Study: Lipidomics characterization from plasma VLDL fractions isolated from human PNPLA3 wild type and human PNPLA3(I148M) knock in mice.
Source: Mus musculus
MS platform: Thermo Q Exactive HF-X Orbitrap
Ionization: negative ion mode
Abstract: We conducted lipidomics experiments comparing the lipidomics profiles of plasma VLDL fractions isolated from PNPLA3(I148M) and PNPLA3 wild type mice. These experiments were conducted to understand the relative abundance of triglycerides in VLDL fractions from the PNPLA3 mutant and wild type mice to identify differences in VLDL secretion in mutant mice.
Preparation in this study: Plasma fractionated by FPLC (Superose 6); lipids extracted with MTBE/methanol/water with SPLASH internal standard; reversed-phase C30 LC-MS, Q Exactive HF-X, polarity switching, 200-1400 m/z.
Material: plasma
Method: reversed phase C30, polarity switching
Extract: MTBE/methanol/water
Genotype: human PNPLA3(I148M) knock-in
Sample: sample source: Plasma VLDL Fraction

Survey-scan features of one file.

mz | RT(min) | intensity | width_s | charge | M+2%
569.5146 | 19.22 | 6.7e4 | 18 | - | -
542.8536 | 19.22 | 5.2e4 | 4 | - | -
372.1270 | 19.24 | 7.4e4 | 26 | - | -
342.0530 | 19.24 | 7.3e4 | 13 | - | -
248.7296 | 19.25 | 1.4e5 | 11 | - | -
203.0206 | 19.25 | 1.0e5 | 40 | - | -
273.1206 | 19.25 | 1.0e5 | 25 | - | -
538.5299 | 19.25 | 9.3e4 | 13 | - | -
244.1065 | 19.25 | 7.7e4 | 10 | - | -
301.5268 | 19.25 | 7.1e4 | 22 | - | -
458.8938 | 19.25 | 6.6e4 | 6 | - | -
361.1481 | 19.25 | 6.3e4 | 8 | - | -
212.9105 | 19.26 | 1.7e5 | 6 | - | -
228.9052 | 19.26 | 8.1e4 | 11 | - | -
399.9600 | 19.28 | 6.5e4 | 13 | - | -
362.9414 | 19.31 | 9.3e4 | 55 | - | -
264.9344 | 19.31 | 9.0e4 | 49 | - | -
229.1078 | 19.31 | 6.1e4 | 18 | - | -
349.8748 | 19.31 | 5.7e4 | 9 | - | -
219.0984 | 19.32 | 8.3e4 | 22 | - | -
386.1299 | 19.32 | 7.8e4 | 33 | - | -
485.4203 | 19.34 | 7.8e4 | 11 | - | -
400.1080 | 19.34 | 6.5e4 | 7 | - | -
257.1255 | 19.34 | 5.6e4 | 14 | - | -
247.7945 | 19.35 | 9.4e4 | 25 | - | -
250.1605 | 19.35 | 6.7e4 | 11 | - | -
346.9977 | 19.37 | 7.7e4 | 6 | - | -
579.5728 | 19.38 | 9.4e4 | 29 | - | -
315.1426 | 19.38 | 5.6e4 | 7 | - | -
590.8985 | 19.38 | 5.1e4 | 7 | - | -
772.9582 | 19.40 | 9.6e4 | 25 | - | -
500.4391 | 19.40 | 8.1e4 | 25 | - | -
612.5645 | 19.40 | 8.0e4 | 10 | - | -
521.9140 | 19.40 | 5.0e4 | 6 | - | -
709.6471 | 19.41 | 9.5e4 | 32 | - | -
258.1213 | 19.41 | 6.3e4 | 6 | - | -
656.8860 | 19.41 | 6.1e4 | 6 | - | -
543.0273 | 19.43 | 7.3e4 | 8 | - | -
228.9819 | 19.43 | 4.9e4 | 4 | - | -
248.8270 | 19.46 | 1.0e5 | 26 | - | -
719.5868 | 19.47 | 8.1e4 | 20 | - | -
288.9363 | 19.47 | 4.8e4 | 9 | - | -
439.8892 | 19.48 | 7.2e4 | 26 | - | -
428.1018 | 19.48 | 6.4e4 | 24 | - | -
231.0485 | 19.50 | 8.9e4 | 7 | - | -
656.8228 | 19.50 | 8.6e4 | 39 | - | -
541.4831 | 19.50 | 8.3e4 | 19 | - | -
514.8937 | 19.50 | 8.0e4 | 10 | - | -
568.5405 | 19.50 | 6.0e4 | 5 | - | -
654.8260 | 19.51 | 1.0e5 | 41 | - | -
248.8298 | 19.51 | 9.5e4 | 26 | - | -
467.9484 | 19.51 | 7.6e4 | 45 | - | -
425.4005 | 19.53 | 9.9e4 | 23 | - | -
568.8929 | 19.53 | 9.6e4 | 19 | - | -
793.6294 | 19.53 | 8.1e4 | 32 | - | -
276.1038 | 19.53 | 8.1e4 | 15 | - | -
427.1565 | 19.53 | 7.4e4 | 15 | - | -
225.8970 | 19.53 | 7.0e4 | 6 | - | -
317.9656 | 19.54 | 7.9e4 | 30 | - | -
624.8600 | 19.54 | 6.0e4 | 9 | - | -
500.4388 | 19.56 | 9.4e4 | 6 | - | -
250.9643 | 19.56 | 7.7e4 | 25 | - | -
245.9889 | 19.59 | 8.7e4 | 17 | - | -
553.5219 | 19.59 | 7.3e4 | 8 | - | -
540.8581 | 19.59 | 7.2e4 | 18 | - | -
1011.8704 | 19.60 | 1.1e5 | 6 | - | -
371.1689 | 19.60 | 6.5e4 | 8 | - | -
852.9645 | 19.60 | 6.2e4 | 4 | - | -
331.1130 | 19.62 | 8.1e4 | 10 | - | -
538.5294 | 19.63 | 1.0e5 | 38 | - | -
300.0817 | 19.65 | 1.2e5 | 50 | - | -
439.8894 | 19.65 | 8.4e4 | 16 | - | -
621.6205 | 19.65 | 6.2e4 | 8 | - | -
567.5366 | 19.66 | 1.2e5 | 70 | - | -
411.3853 | 19.66 | 6.6e4 | 25 | - | -
244.1067 | 19.66 | 6.6e4 | 13 | - | -
743.5959 | 19.67 | 8.3e4 | 9 | - | -
569.5146 | 19.67 | 7.7e4 | 13 | - | -
367.9070 | 19.67 | 7.6e4 | 43 | - | -
667.6241 | 19.67 | 6.3e4 | 8 | - | -
228.9053 | 19.67 | 5.7e4 | 8 | - | -
552.9425 | 19.67 | 5.7e4 | 8 | - | -
348.8697 | 19.69 | 1.9e5 | 8 | - | -
247.0941 | 19.69 | 7.5e4 | 19 | - | -
315.1426 | 19.69 | 7.2e4 | 11 | - | -
257.1255 | 19.69 | 6.2e4 | 4 | - | -
229.1081 | 19.70 | 8.6e4 | 8 | - | -
471.4042 | 19.72 | 5.3e4 | 9 | - | -
838.9487 | 19.73 | 1.7e5 | 33 | - | -
798.6075 | 19.73 | 1.1e5 | 69 | - | -
249.2139 | 19.73 | 7.8e4 | 8 | - | -
249.2199 | 19.73 | 6.1e4 | 5 | - | -
384.9488 | 19.75 | 1.5e5 | 32 | - | -
593.5887 | 19.75 | 1.0e5 | 25 | - | -
241.0946 | 19.75 | 9.5e4 | 32 | - | -
736.5865 | 19.76 | 9.2e4 | 20 | - | -
442.8947 | 19.76 | 8.8e4 | 25 | - | -
231.0485 | 19.76 | 8.2e4 | 9 | - | -
250.1604 | 19.76 | 7.0e4 | 5 | - | -
247.7946 | 19.76 | 7.0e4 | 5 | - | -
500.9063 | 19.76 | 6.9e4 | 18 | - | -
840.9461 | 19.78 | 1.1e5 | 24 | - | -
285.9092 | 19.78 | 1.1e5 | 32 | - | -
793.6294 | 19.78 | 8.4e4 | 24 | - | -
514.8938 | 19.78 | 7.5e4 | 17 | - | -
247.9834 | 19.78 | 6.1e4 | 5 | - | -
244.1068 | 19.79 | 5.4e4 | 6 | - | -
301.5268 | 19.81 | 6.5e4 | 10 | - | -
224.9296 | 19.82 | 1.5e5 | 46 | - | -
399.9602 | 19.82 | 1.1e5 | 40 | - | -
719.5872 | 19.82 | 1.0e5 | 54 | - | -
372.1271 | 19.82 | 8.7e4 | 14 | - | -
262.1238 | 19.82 | 8.0e4 | 11 | - | -
427.1569 | 19.82 | 6.8e4 | 15 | - | -
384.0838 | 19.82 | 6.4e4 | 9 | - | -
229.9375 | 19.82 | 6.0e4 | 7 | - | -
357.1529 | 19.84 | 1.2e5 | 38 | - | -
304.1269 | 19.84 | 7.0e4 | 18 | - | -
249.1204 | 19.85 | 8.3e4 | 11 | - | -
213.0990 | 19.85 | 6.1e4 | 7 | - | -
466.9445 | 19.85 | 5.7e4 | 9 | - | -
371.1688 | 19.85 | 5.0e4 | 4 | - | -
762.6023 | 19.87 | 1.3e5 | 27 | - | -
266.9103 | 19.88 | 1.1e5 | 79 | - | -
386.1299 | 19.88 | 9.1e4 | 9 | - | -
538.9265 | 19.88 | 8.7e4 | 27 | - | -
314.1092 | 19.88 | 8.2e4 | 54 | - | -
457.3883 | 19.88 | 7.5e4 | 7 | - | -
375.1642 | 19.89 | 8.9e4 | 14 | - | -
235.9192 | 19.89 | 7.5e4 | 10 | - | -
731.6233 | 19.89 | 7.3e4 | 13 | - | -
315.1035 | 19.89 | 6.4e4 | 5 | - | -
315.1428 | 19.89 | 5.8e4 | 5 | - | -
344.0911 | 19.91 | 1.0e5 | 6 | - | -
552.5453 | 19.94 | 7.4e4 | 11 | - | -
621.6206 | 19.94 | 5.6e4 | 6 | - | -
249.0233 | 19.95 | 1.3e5 | 32 | - | -
313.0467 | 19.95 | 1.1e5 | 54 | - | -
568.8928 | 19.95 | 8.2e4 | 45 | - | -
208.0725 | 19.95 | 7.5e4 | 11 | - | -
510.8820 | 19.95 | 7.4e4 | 6 | - | -
204.9701 | 19.97 | 7.0e4 | 12 | - | -
219.0983 | 19.97 | 5.6e4 | 10 | - | -
384.0837 | 19.98 | 9.0e4 | 18 | - | -
482.9577 | 20.00 | 1.0e5 | 10 | - | -
484.9550 | 20.00 | 8.3e4 | 34 | - | -
510.4979 | 20.00 | 8.0e4 | 18 | - | -
411.3850 | 20.00 | 7.8e4 | 11 | - | -
540.9237 | 20.00 | 6.7e4 | 7 | - | -
604.8513 | 20.01 | 1.2e5 | 48 | - | -
550.8803 | 20.01 | 9.9e4 | 77 | - | -
315.0819 | 20.01 | 9.6e4 | 86 | - | -
737.5819 | 20.01 | 8.2e4 | 19 | - | -
213.0990 | 20.01 | 7.5e4 | 4 | - | -
852.9640 | 20.01 | 7.2e4 | 5 | - | -
212.9107 | 20.03 | 9.6e4 | 39 | - | -
1029.8720 | 20.04 | 6.5e4 | 9 | - | -
227.1150 | 20.04 | 5.8e4 | 11 | - | -
285.9675 | 20.06 | 7.5e4 | 6 | - | -
623.5994 | 20.06 | 7.5e4 | 5 | - | -
652.8287 | 20.07 | 6.0e4 | 5 | - | -
471.4050 | 20.07 | 5.7e4 | 8 | - | -
348.8697 | 20.08 | 1.7e5 | 5 | - | -
225.8970 | 20.08 | 1.1e5 | 31 | - | -
372.1272 | 20.08 | 7.2e4 | 5 | - | -
482.9577 | 20.10 | 9.8e4 | 6 | - | -
208.0725 | 20.10 | 8.1e4 | 12 | - | -
344.0909 | 20.10 | 6.7e4 | 12 | - | -
397.3689 | 20.11 | 8.3e4 | 12 | - | -
358.0863 | 20.13 | 9.1e4 | 88 | - | -
244.1067 | 20.13 | 5.9e4 | 8 | - | -
500.9073 | 20.14 | 4.8e4 | 6 | - | -
593.5887 | 20.16 | 1.2e5 | 22 | - | -
231.0484 | 20.16 | 1.1e5 | 15 | - | -
640.5958 | 20.16 | 8.4e4 | 7 | - | -
367.9069 | 20.16 | 6.3e4 | 8 | - | -
514.8936 | 20.17 | 8.8e4 | 25 | - | -
399.1501 | 20.17 | 7.4e4 | 8 | - | -
607.6042 | 20.17 | 6.7e4 | 14 | - | -
798.6075 | 20.19 | 8.6e4 | 15 | - | -
386.1299 | 20.19 | 8.0e4 | 14 | - | -
203.0205 | 20.19 | 7.4e4 | 45 | - | -
247.7943 | 20.19 | 6.9e4 | 21 | - | -
439.8891 | 20.19 | 6.9e4 | 17 | - | -
840.9468 | 20.20 | 7.3e4 | 14 | - | -
756.9452 | 20.22 | 8.6e4 | 11 | - | -
371.1687 | 20.22 | 7.6e4 | 10 | - | -
236.1056 | 20.23 | 8.2e4 | 65 | - | -
331.1131 | 20.23 | 8.0e4 | 7 | - | -
538.5292 | 20.23 | 7.9e4 | 6 | - | -
411.3850 | 20.23 | 7.0e4 | 10 | - | -
534.8658 | 20.23 | 6.4e4 | 5 | - | -
514.9215 | 20.23 | 6.3e4 | 5 | - | -
511.4739 | 20.24 | 9.3e4 | 40 | - | -
736.5861 | 20.24 | 8.5e4 | 19 | - | -
552.5451 | 20.24 | 8.3e4 | 56 | - | -
375.1640 | 20.24 | 7.2e4 | 7 | - | -
324.9766 | 20.24 | 7.1e4 | 16 | - | -
361.1483 | 20.24 | 5.6e4 | 9 | - | -
224.9310 | 20.26 | 1.3e5 | 15 | - | -
290.1105 | 20.26 | 5.1e4 | 4 | - | -
582.8829 | 20.27 | 6.5e4 | 7 | - | -
458.8947 | 20.29 | 8.6e4 | 4 | - | -
269.1400 | 20.29 | 8.5e4 | 9 | - | -
232.9318 | 20.30 | 1.2e5 | 14 | - | -
608.8460 | 20.30 | 1.0e5 | 20 | - | -
249.2140 | 20.30 | 9.8e4 | 27 | - | -
457.1673 | 20.30 | 8.5e4 | 11 | - | -
341.1583 | 20.30 | 7.9e4 | 6 | - | -
457.3890 | 20.30 | 7.3e4 | 9 | - | -
301.5255 | 20.30 | 6.5e4 | 8 | - | -
456.8983 | 20.30 | 5.9e4 | 4 | - | -
514.9215 | 20.32 | 9.6e4 | 16 | - | -
249.0097 | 20.33 | 1.3e5 | 10 | - | -
230.0414 | 20.33 | 9.3e4 | 236 | - | -
596.5714 | 20.33 | 8.0e4 | 25 | - | -
466.9449 | 20.35 | 7.4e4 | 21 | - | -
278.1109 | 20.36 | 1.2e5 | 18 | - | -
292.0902 | 20.36 | 1.2e5 | 35 | - | -
315.1426 | 20.36 | 8.1e4 | 8 | - | -
229.1082 | 20.36 | 6.5e4 | 21 | - | -
709.6477 | 20.38 | 1.1e5 | 12 | - | -
506.8720 | 20.39 | 6.1e4 | 6 | - | -
224.9272 | 20.41 | 1.4e5 | 11 | - | -
737.5807 | 20.41 | 7.9e4 | 14 | - | -
385.1344 | 20.41 | 6.7e4 | 11 | - | -
372.1268 | 20.42 | 1.1e5 | 36 | - | -
539.5054 | 20.42 | 9.1e4 | 11 | - | -
334.8980 | 20.42 | 6.5e4 | 11 | - | -
621.6193 | 20.44 | 9.9e4 | 11 | - | -
618.8681 | 20.45 | 1.1e5 | 5 | - | -
535.9353 | 20.45 | 8.1e4 | 11 | - | -
538.9263 | 20.45 | 8.0e4 | 14 | - | -
286.1160 | 20.45 | 6.9e4 | 13 | - | -
227.1152 | 20.45 | 6.1e4 | 18 | - | -
565.5571 | 20.47 | 1.8e5 | 83 | - | -
236.1055 | 20.47 | 9.7e4 | 17 | - | -
344.0908 | 20.47 | 8.5e4 | 38 | - | -
304.1266 | 20.47 | 7.6e4 | 10 | - | -
246.1211 | 20.47 | 6.9e4 | 21 | - | -
303.1317 | 20.47 | 6.2e4 | 5 | - | -
331.1130 | 20.48 | 1.0e5 | 16 | - | -
472.9363 | 20.48 | 8.4e4 | 19 | - | -
635.6366 | 20.48 | 7.8e4 | 8 | - | -
255.1097 | 20.48 | 7.7e4 | 9 | - | -
542.8552 | 20.48 | 7.3e4 | 7 | - | -
247.0940 | 20.48 | 7.0e4 | 16 | - | -
294.9536 | 20.49 | 1.3e5 | 38 | - | -
249.1163 | 20.49 | 8.8e4 | 17 | - | -
426.9512 | 20.49 | 8.7e4 | 6 | - | -
586.8375 | 20.49 | 7.7e4 | 11 | - | -
327.0928 | 20.49 | 6.9e4 | 12 | - | -
508.8946 | 20.49 | 6.6e4 | 7 | - | -
262.9895 | 20.51 | 9.0e4 | 26 | - | -
456.8982 | 20.51 | 9.0e4 | 10 | - | -
258.1214 | 20.51 | 7.5e4 | 13 | - | -
556.8715 | 20.51 | 6.4e4 | 11 | - | -
595.5683 | 20.52 | 1.4e5 | 76 | - | -
607.6046 | 20.52 | 1.2e5 | 11 | - | -
736.5860 | 20.52 | 1.2e5 | 11 | - | -
568.8918 | 20.52 | 7.6e4 | 16 | - | -
301.0763 | 20.52 | 7.1e4 | 8 | - | -
594.9632 | 20.52 | 7.0e4 | 11 | - | -
317.9655 | 20.52 | 6.9e4 | 9 | - | -
235.9192 | 20.52 | 5.2e4 | 6 | - | -
248.9368 | 20.54 | 1.3e5 | 8 | - | -
231.0485 | 20.54 | 6.7e4 | 11 | - | -
384.0836 | 20.55 | 9.2e4 | 26 | - | -
315.1035 | 20.55 | 9.1e4 | 19 | - | -
838.9481 | 20.57 | 9.9e4 | 13 | - | -
485.1624 | 20.57 | 7.4e4 | 8 | - | -
400.1084 | 20.58 | 6.1e4 | 7 | - | -
285.9675 | 20.60 | 9.2e4 | 9 | - | -
574.8849 | 20.60 | 7.9e4 | 17 | - | -
348.8701 | 20.61 | 1.1e5 | 5 | - | -
228.9053 | 20.61 | 9.4e4 | 8 | - | -
427.1068 | 20.61 | 8.0e4 | 7 | - | -
535.9352 | 20.61 | 6.1e4 | 7 | - | -
239.9029 | 20.61 | 5.7e4 | 8 | - | -
323.0360 | 20.61 | 5.5e4 | 7 | - | -
852.9644 | 20.63 | 1.0e5 | 27 | - | -
260.9159 | 20.63 | 1.0e5 | 25 | - | -
756.9464 | 20.63 | 8.4e4 | 6 | - | -
854.9615 | 20.63 | 6.2e4 | 12 | - | -
334.9977 | 20.63 | 6.2e4 | 6 | - | -
224.9303 | 20.64 | 1.4e5 | 16 | - | -
618.8674 | 20.64 | 1.0e5 | 15 | - | -
253.0891 | 20.66 | 8.1e4 | 14 | - | -
315.1423 | 20.66 | 6.9e4 | 21 | - | -
301.5252 | 20.66 | 6.8e4 | 11 | - | -
588.8353 | 20.66 | 6.6e4 | 8 | - | -
293.1030 | 20.66 | 5.2e4 | 6 | - | -
511.4738 | 20.67 | 1.0e5 | 72 | - | -
365.1349 | 20.69 | 6.7e4 | 10 | - | -
375.1642 | 20.70 | 8.1e4 | 29 | - | -
399.1503 | 20.70 | 7.0e4 | 25 | - | -
719.5877 | 20.73 | 9.4e4 | 19 | - | -
538.9258 | 20.73 | 6.3e4 | 4 | - | -
385.1345 | 20.73 | 6.2e4 | 7 | - | -
471.1459 | 20.73 | 6.2e4 | 23 | - | -
594.9631 | 20.74 | 8.4e4 | 8 | - | -
276.1037 | 20.74 | 6.8e4 | 6 | - | -
623.5993 | 20.76 | 1.1e5 | 63 | - | -
457.1671 | 20.76 | 8.0e4 | 18 | - | -
247.0940 | 20.76 | 6.0e4 | 7 | - | -
208.0494 | 20.76 | 5.1e4 | 22 | - | -
248.9494 | 20.77 | 2.0e5 | 12 | - | -
346.8720 | 20.77 | 1.8e5 | 13 | - | -
551.5416 | 20.77 | 1.8e5 | 70 | - | -
262.0753 | 20.77 | 1.3e5 | 7 | - | -
426.9512 | 20.77 | 9.3e4 | 38 | - | -
539.5051 | 20.77 | 6.9e4 | 13 | - | -
229.9374 | 20.77 | 6.5e4 | 12 | - | -
536.8642 | 20.79 | 1.8e5 | 25 | - | -
586.8378 | 20.79 | 1.6e5 | 22 | - | -
500.9065 | 20.79 | 1.4e5 | 18 | - | -
556.8717 | 20.79 | 1.2e5 | 46 | - | -
471.9434 | 20.79 | 1.1e5 | 10 | - | -
249.1167 | 20.79 | 1.1e5 | 48 | - | -
250.1604 | 20.79 | 9.7e4 | 66 | - | -
244.1066 | 20.79 | 9.3e4 | 40 | - | -
247.7943 | 20.79 | 9.1e4 | 29 | - | -
651.6308 | 20.79 | 8.9e4 | 10 | - | -
439.8890 | 20.79 | 8.8e4 | 39 | - | -
212.9877 | 20.79 | 8.6e4 | 17 | - | -
219.0984 | 20.79 | 8.1e4 | 10 | - | -
510.8819 | 20.79 | 8.0e4 | 33 | - | -
534.8669 | 20.79 | 7.4e4 | 21 | - | -
460.8921 | 20.79 | 6.8e4 | 18 | - | -
203.0205 | 20.79 | 6.8e4 | 11 | - | -
468.4508 | 20.79 | 6.6e4 | 11 | - | -
297.1533 | 20.79 | 6.4e4 | 10 | - | -
737.5814 | 20.80 | 1.0e5 | 35 | - | -
490.8586 | 20.80 | 9.5e4 | 15 | - | -
361.1484 | 20.80 | 9.0e4 | 14 | - | -
548.8828 | 20.80 | 8.7e4 | 11 | - | -
262.9897 | 20.80 | 8.5e4 | 10 | - | -
208.0725 | 20.80 | 8.3e4 | 10 | - | -
508.8938 | 20.80 | 8.1e4 | 19 | - | -
248.9372 | 20.82 | 1.7e5 | 21 | - | -
224.9260 | 20.82 | 1.4e5 | 35 | - | -
386.1299 | 20.82 | 1.1e5 | 32 | - | -
751.7179 | 20.82 | 9.9e4 | 17 | - | -
442.8952 | 20.82 | 9.5e4 | 9 | - | -
421.9424 | 20.82 | 8.3e4 | 14 | - | -
248.7297 | 20.83 | 1.3e5 | 25 | - | -
249.2139 | 20.83 | 1.2e5 | 21 | - | -
535.9352 | 20.83 | 1.1e5 | 12 | - | -
315.0819 | 20.83 | 9.9e4 | 25 | - | -
269.1401 | 20.83 | 9.1e4 | 44 | - | -
213.0990 | 20.83 | 8.7e4 | 34 | - | -
625.5771 | 20.83 | 8.2e4 | 15 | - | -
400.9096 | 20.83 | 7.2e4 | 6 | - | -
538.5291 | 20.83 | 6.4e4 | 4 | - | -
467.9482 | 20.85 | 1.2e5 | 54 | - | -
494.8528 | 20.85 | 1.1e5 | 16 | - | -
529.4723 | 20.85 | 8.5e4 | 10 | - | -
246.1211 | 20.85 | 8.5e4 | 13 | - | -
649.6514 | 20.85 | 8.3e4 | 8 | - | -
249.1498 | 20.85 | 8.2e4 | 12 | - | -
331.1126 | 20.85 | 8.0e4 | 11 | - | -
285.9675 | 20.85 | 7.8e4 | 11 | - | -
274.9766 | 20.85 | 6.4e4 | 7 | - | -
301.0769 | 20.86 | 7.8e4 | 5 | - | -
239.1294 | 20.86 | 7.0e4 | 17 | - | -
327.0930 | 20.86 | 6.8e4 | 10 | - | -
357.0775 | 20.86 | 6.5e4 | 10 | - | -
574.8198 | 20.86 | 6.5e4 | 9 | - | -
470.9128 | 20.87 | 8.7e4 | 16 | - | -
293.1028 | 20.87 | 8.6e4 | 10 | - | -
346.9975 | 20.87 | 8.2e4 | 29 | - | -
400.1090 | 20.87 | 7.5e4 | 16 | - | -
530.9352 | 20.87 | 6.3e4 | 7 | - | -
362.9415 | 20.89 | 1.0e5 | 61 | - | -
793.6299 | 20.89 | 1.0e5 | 38 | - | -
276.1038 | 20.89 | 9.8e4 | 7 | - | -
334.8976 | 20.89 | 5.8e4 | 7 | - | -
224.9303 | 20.90 | 1.5e5 | 13 | - | -
317.0824 | 20.90 | 8.0e4 | 15 | - | -
453.1362 | 20.90 | 6.2e4 | 4 | - | -
290.1107 | 20.90 | 5.7e4 | 6 | - | -
427.1564 | 20.92 | 8.3e4 | 53 | - | -
457.1668 | 20.93 | 7.9e4 | 24 | - | -
221.1544 | 20.93 | 6.1e4 | 11 | - | -
258.1214 | 20.95 | 6.3e4 | 8 | - | -
384.0837 | 20.96 | 8.3e4 | 12 | - | -
333.9387 | 20.96 | 7.8e4 | 11 | - | -
594.9635 | 20.96 | 6.2e4 | 8 | - | -
225.8970 | 20.98 | 8.6e4 | 43 | - | -
390.8711 | 20.98 | 7.0e4 | 6 | - | -
514.8936 | 20.98 | 5.9e4 | 7 | - | -
618.8676 | 20.99 | 7.5e4 | 14 | - | -
399.1504 | 20.99 | 5.8e4 | 7 | - | -
231.0486 | 21.01 | 9.1e4 | 17 | - | -
756.9450 | 21.01 | 5.8e4 | 10 | - | -
595.5683 | 21.02 | 1.0e5 | 33 | - | -
584.9065 | 21.02 | 8.7e4 | 15 | - | -
496.4832 | 21.02 | 6.1e4 | 9 | - | -
346.8723 | 21.04 | 1.8e5 | 4 | - | -
300.9763 | 21.04 | 1.0e5 | 8 | - | -
